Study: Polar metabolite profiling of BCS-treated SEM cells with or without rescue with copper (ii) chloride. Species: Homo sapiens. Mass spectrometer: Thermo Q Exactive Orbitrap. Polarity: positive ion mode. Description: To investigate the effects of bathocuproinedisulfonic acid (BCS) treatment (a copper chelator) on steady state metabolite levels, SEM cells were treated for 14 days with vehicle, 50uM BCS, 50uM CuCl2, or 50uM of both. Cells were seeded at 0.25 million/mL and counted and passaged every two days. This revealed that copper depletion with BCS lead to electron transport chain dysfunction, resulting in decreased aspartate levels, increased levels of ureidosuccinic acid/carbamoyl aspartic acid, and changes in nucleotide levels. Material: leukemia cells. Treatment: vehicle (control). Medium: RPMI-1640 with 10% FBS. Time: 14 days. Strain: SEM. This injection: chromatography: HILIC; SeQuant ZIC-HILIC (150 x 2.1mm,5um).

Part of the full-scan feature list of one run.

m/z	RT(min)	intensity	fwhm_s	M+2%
175.148	2.07	4.5e5	16	-
347.111	2.07	4.2e5	18	-
351.215	2.07	3.7e5	18	-
91.054	2.07	3.4e5	7	-
113.060	2.07	3.4e5	12	-
173.081	2.07	3.1e5	7	-
285.184	2.07	3.0e5	7	-
133.101	2.07	2.9e5	16	-
164.143	2.07	2.7e5	106	-
137.096	2.07	2.5e5	22	-
473.082	2.09	6.4e5	15	-
228.123	2.09	5.8e5	7	-
169.086	2.09	4.7e5	18	-
200.164	2.09	4.5e5	10	-
608.388	2.09	4.4e5	16	-
295.210	2.09	4.3e5	10	-
241.170	2.09	4.3e5	10	-
178.123	2.09	3.8e5	61	-
283.164	2.09	3.3e5	6	-
139.075	2.09	3.1e5	15	-
574.262	2.09	2.6e5	7	-
139.112	2.09	2.5e5	25	-
537.212	2.09	2.4e5	12	-
157.086	2.09	2.3e5	7	-
318.205	2.09	2.1e5	6	-
510.391	2.12	6.0e5	10	-
564.356	2.12	5.4e5	9	-
220.133	2.12	4.1e5	7	-
252.060	2.12	3.8e5	7	-
331.153	2.12	3.3e5	9	-
207.138	2.12	3.1e5	12	-
324.164	2.12	2.6e5	6	-
433.195	2.12	2.6e5	9	-
227.164	2.12	2.3e5	10	-
229.143	2.12	2.2e5	15	-
348.273	2.12	2.2e5	6	-
175.075	2.12	2.1e5	9	-
291.159	2.12	1.6e5	18	-
357.132	2.14	6.8e5	15	-
275.164	2.14	5.1e5	13	-
815.691	2.14	4.6e5	28	-
482.359	2.14	3.2e5	9	-
191.128	2.14	3.1e5	18	-
208.169	2.14	2.9e5	13	-
144.138	2.14	2.5e5	104	-
165.091	2.14	2.3e5	22	-
186.149	2.14	2.0e5	19	-
183.101	2.17	6.9e5	9	-
375.142	2.17	6.5e5	12	-
302.243	2.17	6.1e5	7	-
309.126	2.17	5.4e5	7	-
413.021	2.17	5.2e5	9	-
371.325	2.17	3.7e5	9	-
149.117	2.17	3.7e5	7	-
230.117	2.17	3.1e5	7	-
223.117	2.17	2.9e5	6	-
240.144	2.17	2.9e5	7	-
163.148	2.17	2.8e5	9	-
294.116	2.17	2.1e5	18	-
373.127	2.17	2.0e5	13	-
249.148	2.17	1.6e5	9	-
396.198	2.17	1.4e5	9	-
395.994	2.19	6.1e5	9	-
180.175	2.19	4.8e5	6	-
590.258	2.19	4.8e5	10	-
181.159	2.19	3.2e5	9	-
450.320	2.19	2.8e5	6	-
346.156	2.19	2.6e5	7	-
209.138	2.19	2.3e5	12	-
812.692	2.19	1.9e5	10	-
328.109	2.19	1.7e5	120	-
518.256	2.19	1.4e5	7	-
274.274	2.22	7.3e5	10	-
126.055	2.22	5.6e5	7	-
341.137	2.22	4.9e5	13	-
179.091	2.22	4.7e5	7	-
196.118	2.22	4.7e5	7	-
184.052	2.22	4.3e5	7	-
207.149	2.22	4.1e5	9	-
158.081	2.22	4.1e5	7	-
359.148	2.22	3.8e5	21	-
391.137	2.22	3.3e5	7	-
238.044	2.22	3.2e5	7	-
432.309	2.22	2.4e5	7	-
179.070	2.22	2.4e5	16	-
150.091	2.22	1.9e5	12	-
173.132	2.22	1.5e5	9	-
282.278	2.22	1.4e5	10	-
336.252	2.22	1.4e5	6	-
299.075	2.24	6.5e5	9	-
117.091	2.24	6.4e5	9	-
210.170	2.24	4.8e5	6	-
223.154	2.24	3.9e5	7	-
240.232	2.24	3.7e5	7	-
300.289	2.24	3.1e5	10	-
123.100	2.24	3.0e5	79	-
180.102	2.24	3.0e5	13	-
329.101	2.24	2.8e5	7	-
345.132	2.24	2.6e5	13	-
208.112	2.24	2.2e5	9	-
499.099	2.24	2.1e5	6	-
974.741	2.24	2.0e5	21	-
158.096	2.24	1.9e5	9	-
257.065	2.26	6.8e5	9	-
152.128	2.26	4.8e5	15	-
208.133	2.26	4.1e5	7	-
73.065	2.26	3.5e5	12	-
247.088	2.26	3.5e5	16	-
156.138	2.26	3.5e5	15	-
266.222	2.26	3.0e5	7	-
147.080	2.26	1.9e5	101	-
327.982	2.26	1.9e5	6	-
151.039	2.26	1.8e5	12	-
166.123	2.26	1.5e5	6	-
362.253	2.26	1.4e5	6	-
445.176	2.26	1.2e5	177	-
198.112	2.26	1.2e5	22	-
516.008	2.29	7.2e5	7	-
534.234	2.29	6.2e5	7	-
230.175	2.29	5.9e5	7	-
319.117	2.29	5.4e5	6	-
481.185	2.29	4.4e5	7	-
165.112	2.29	4.4e5	6	-
451.062	2.29	4.2e5	7	-
219.057	2.29	2.9e5	6	-
131.049	2.29	2.8e5	7	-
142.123	2.29	2.4e5	21	-
193.134	2.29	2.3e5	13	-
156.102	2.29	1.9e5	33	-
107.070	2.29	1.9e5	9	-
343.116	2.29	1.6e5	6	-
251.175	2.31	6.7e5	7	-
179.128	2.31	6.7e5	6	-
313.967	2.31	5.9e5	6	-
184.060	2.31	5.5e5	7	-
400.242	2.31	3.3e5	10	-
147.092	2.31	3.2e5	69	-
532.011	2.31	2.5e5	6	-
347.184	2.31	2.3e5	6	-
158.117	2.31	2.1e5	19	-
136.076	2.31	2.1e5	15	-
123.092	2.31	2.0e5	13	-
177.055	2.31	1.7e5	24	-
187.096	2.31	1.7e5	15	-
167.107	2.34	6.8e5	9	-
367.004	2.34	5.7e5	4	-
227.128	2.34	4.3e5	7	-
216.159	2.34	4.0e5	4	-
194.118	2.34	3.4e5	78	-
336.064	2.34	3.1e5	6	-
124.087	2.34	3.1e5	125	-
535.023	2.34	3.0e5	6	-
186.112	2.34	2.9e5	12	-
196.097	2.34	2.9e5	7	-
280.100	2.34	2.7e5	15	-
128.107	2.34	2.7e5	24	-
136.039	2.34	2.6e5	9	-
153.102	2.34	2.4e5	6	-
304.109	2.34	2.4e5	6	-
151.087	2.34	2.2e5	6	-
156.081	2.34	2.2e5	10	-
125.107	2.34	2.0e5	12	-
201.112	2.34	1.9e5	19	-
253.154	2.34	1.8e5	15	-
154.123	2.34	1.7e5	16	-
151.075	2.34	1.6e5	19	-
200.128	2.34	1.5e5	19	-
140.107	2.34	1.5e5	13	-
142.086	2.36	2.4e5	54	-
174.112	2.36	2.2e5	20	-
160.133	2.36	2.2e5	35	-
309.060	2.36	2.1e5	15	-
184.133	2.36	2.0e5	6	-
489.089	2.36	1.3e5	11	-
270.115	2.36	1.2e5	64	-
177.112	2.39	5.2e5	12	-
290.094	2.39	1.1e5	20	-
234.077	2.41	6.7e5	56	-
250.051	2.44	1.7e5	27	-
314.180	2.44	9.0e4	11	-
132.102	2.46	1.4e5	30	-
152.107	2.49	2.2e5	24	-
197.081	2.51	3.8e5	15	-
141.066	2.51	2.1e5	14	-
201.076	2.51	7.5e4	11	-
139.123	2.54	2.1e5	23	-
103.131	2.54	8.2e4	60	-
277.200	2.54	8.1e4	14	-
226.159	2.54	6.8e4	44	-
129.102	2.56	2.1e5	104	-
149.071	2.56	1.1e5	20	-
218.081	2.56	1.1e5	17	-
121.076	2.56	1.1e5	12	-
272.186	2.56	9.1e4	56	-
326.104	2.56	7.5e4	14	-
359.370	2.56	7.5e4	47	-
222.052	2.56	6.9e4	8	-
880.711	2.56	6.3e4	9	-
181.026	2.59	5.4e5	11	-
124.076	2.59	4.1e5	14	-
172.097	2.59	2.9e5	21	-
189.196	2.59	2.1e5	94	-
198.053	2.59	1.1e5	12	-
160.076	2.59	1.0e5	15	-
342.117	2.59	9.0e4	9	-
146.118	2.59	8.2e4	41	-
428.020	2.59	8.0e4	26	-
239.055	2.61	6.0e5	14	-
261.037	2.61	4.6e5	12	-
444.378	2.61	3.8e5	110	-
277.010	2.61	3.3e5	12	-
297.107	2.61	1.7e5	9	-
227.175	2.61	1.2e5	17	-
360.361	2.61	1.1e5	27	-
137.096	2.61	1.0e5	80	-
248.211	2.61	9.3e4	24	-
338.157	2.61	7.2e4	45	-
227.055	2.64	6.7e5	14	-
126.055	2.64	1.9e5	11	-
166.050	2.64	1.7e5	14	-
90.091	2.64	1.6e5	113	-
249.037	2.64	1.2e5	12	-
215.055	2.64	1.0e5	11	-
284.112	2.64	1.0e5	6	-
195.065	2.64	9.7e4	12	-
415.008	2.64	7.0e4	27	-
386.161	2.64	6.9e4	9	-
113.060	2.64	6.0e4	12	-
110.060	2.67	3.3e5	15	-
377.165	2.67	1.9e5	151	-
356.167	2.67	9.5e4	86	-
191.143	2.67	7.5e4	48	-
329.152	2.67	7.5e4	42	-
403.304	2.67	6.8e4	30	-
208.016	2.69	5.0e5	26	-
162.055	2.69	2.3e5	11	-
140.034	2.69	2.1e5	17	-
210.013	2.69	1.5e5	27	-
144.102	2.69	1.2e5	64	-
232.081	2.69	1.0e5	14	-
128.953	2.69	8.7e4	42	-
170.045	2.69	7.3e4	9	-
182.045	2.69	7.2e4	18	-
151.090	2.69	7.1e4	9	-
184.133	2.69	6.2e4	35	-
151.075	2.69	6.1e4	20	-
98.060	2.72	1.0e5	8	-
211.060	2.72	9.5e4	15	-
155.118	2.72	7.4e4	17	-
183.113	2.72	7.3e4	24	-
299.951	2.72	7.1e4	20	-
197.154	2.72	6.6e4	18	-
332.330	2.74	3.4e5	26	-
194.081	2.74	2.8e5	30	-
198.076	2.74	2.7e5	14	-
127.050	2.74	2.2e5	12	-
116.016	2.74	2.0e5	14	-
437.045	2.74	1.4e5	24	-
307.045	2.74	1.3e5	17	-
286.248	2.74	9.3e4	53	-
311.178	2.74	9.1e4	50	-
252.159	2.74	6.4e4	32	-
130.086	2.77	5.4e5	21	-
290.269	2.77	1.1e5	142	-
279.093	2.77	6.9e4	46	-
240.143	2.77	6.5e4	17	-
100.076	2.79	6.5e5	36	-
568.989	2.79	2.4e5	26	-
294.054	2.79	2.1e5	24	-
366.074	2.79	1.7e5	24	-
165.048	2.79	1.7e5	12	-
489.089	2.79	1.2e5	18	-
569.009	2.79	8.9e4	18	-
191.082	2.79	8.8e4	9	-
178.050	2.79	7.6e4	11	-
610.179	2.79	6.0e4	18	-
211.144	2.79	5.8e4	15	-
138.055	2.82	2.3e5	24	-
136.062	2.82	1.2e5	35	-
136.100	2.82	1.0e5	14	-
206.139	2.82	1.0e5	27	-
165.102	2.82	8.6e4	14	-
133.101	2.82	8.0e4	9	-
307.037	2.82	7.9e4	18	-
287.221	2.82	6.2e4	18	-
131.082	2.84	1.4e5	14	-
217.107	2.84	1.3e5	30	-
396.198	2.84	1.1e5	118	-
223.096	2.84	1.1e5	33	-
173.080	2.84	7.9e4	29	-
133.076	2.84	7.1e4	14	-
169.050	2.87	2.7e5	15	-
86.060	2.87	2.3e5	73	-
213.123	2.87	1.1e5	88	-
120.081	2.87	7.3e4	20	-
569.992	2.87	7.2e4	8	-
268.960	2.87	6.2e4	26	-
257.149	2.87	6.0e4	26	-
144.065	2.89	1.8e5	64	-
155.034	2.89	1.6e5	15	-
219.026	2.89	1.4e5	17	-
229.034	2.89	1.1e5	14	-
131.118	2.89	9.7e4	24	-
227.066	2.89	8.7e4	6	-
202.144	2.89	8.1e4	18	-
346.309	2.89	7.2e4	8	-
261.060	2.89	7.0e4	11	-
298.096	2.92	4.8e5	14	-
184.060	2.92	2.2e5	23	-
349.109	2.92	2.1e5	12	-
433.145	2.92	1.4e5	12	-
180.066	2.92	1.4e5	20	-
179.082	2.92	9.7e4	32	-
314.180	2.92	9.6e4	11	-
215.102	2.92	8.5e4	17	-
302.243	2.92	6.8e4	29	-
435.218	2.92	6.2e4	14	-
151.039	2.92	5.9e4	8	-
260.185	2.92	5.4e4	21	-
208.154	2.94	4.3e5	15	-
168.066	2.94	3.7e5	12	-
307.099	2.94	2.5e5	27	-
355.004	2.94	2.2e5	24	-
190.050	2.94	1.9e5	155	-
157.061	2.94	1.8e5	9	-
192.069	2.94	1.4e5	27	-
184.097	2.94	1.2e5	18	-
197.092	2.94	1.2e5	20	-
182.092	2.94	7.9e4	12	-
314.341	2.94	7.7e4	21	-
537.167	2.94	7.0e4	45	-
140.107	2.94	5.9e4	15	-
475.073	2.97	6.6e5	11	-
355.062	2.97	5.7e5	12	-
153.066	2.97	2.4e5	15	-
157.049	2.97	2.3e5	17	-
140.071	2.97	2.1e5	12	-
196.060	2.97	1.9e5	30	-
324.064	2.97	1.8e5	11	-
166.086	2.97	1.8e5	42	-
218.081	2.97	1.2e5	20	-
252.105	2.97	1.1e5	53	-
304.299	2.97	9.7e4	12	-
211.071	2.97	9.6e4	15	-
455.177	2.97	9.6e4	49	-
111.092	2.97	9.3e4	27	-
89.071	2.97	8.7e4	11	-
266.172	2.97	7.1e4	23	-
89.115	2.97	7.1e4	28	-
287.221	2.97	6.2e4	30	-
134.081	2.99	6.0e5	14	-
170.118	2.99	2.9e5	46	-
253.191	2.99	1.4e5	17	-
135.055	2.99	1.2e5	15	-
139.039	2.99	9.7e4	43	-
159.186	2.99	9.0e4	83	-
261.121	2.99	8.8e4	29	-
235.154	2.99	7.4e4	45	-
370.166	2.99	6.7e4	8	-
214.071	2.99	6.2e4	11	-
165.091	2.99	5.5e4	12	-
203.175	3.02	3.2e5	40	-
721.502	3.02	2.7e5	123	-
188.128	3.02	1.6e5	66	-
445.382	3.02	9.7e4	66	-
481.399	3.02	9.3e4	26	-
150.055	3.02	7.6e4	30	-
196.126	3.02	6.6e4	12	-
189.087	3.02	6.4e4	12	-
168.077	3.02	5.4e4	9	-
113.107	3.04	1.1e5	78	-
90.055	3.07	1.1e5	17	-
504.887	3.07	1.1e5	18	-
179.064	3.07	5.6e4	24	-
102.055	3.09	1.9e5	28	-
171.047	3.09	7.9e4	36	-
202.144	3.09	7.2e4	9	-
143.082	3.09	6.5e4	17	-
428.383	3.09	6.0e4	24	-
185.027	3.09	5.7e4	18	-
246.170	3.12	5.3e5	24	-
120.066	3.12	1.5e5	20	-
167.093	3.12	1.4e5	15	-
409.014	3.14	1.8e5	30	-
186.124	3.14	6.8e4	23	-
415.008	3.14	6.0e4	10	-
387.103	3.17	1.3e5	22	-
693.987	3.17	9.1e4	19	-
430.996	3.17	8.7e4	12	-
267.047	3.17	7.8e4	9	-
125.060	3.17	5.7e4	21	-
262.995	3.19	5.7e5	10	-
124.039	3.19	1.0e5	70	-
97.040	3.19	1.0e5	9	-
172.060	3.19	8.3e4	13	-
142.050	3.19	8.0e4	30	-
165.066	3.19	7.9e4	21	-
328.101	3.19	7.5e4	7	-
213.076	3.19	7.1e4	6	-
168.011	3.19	5.9e4	9	-
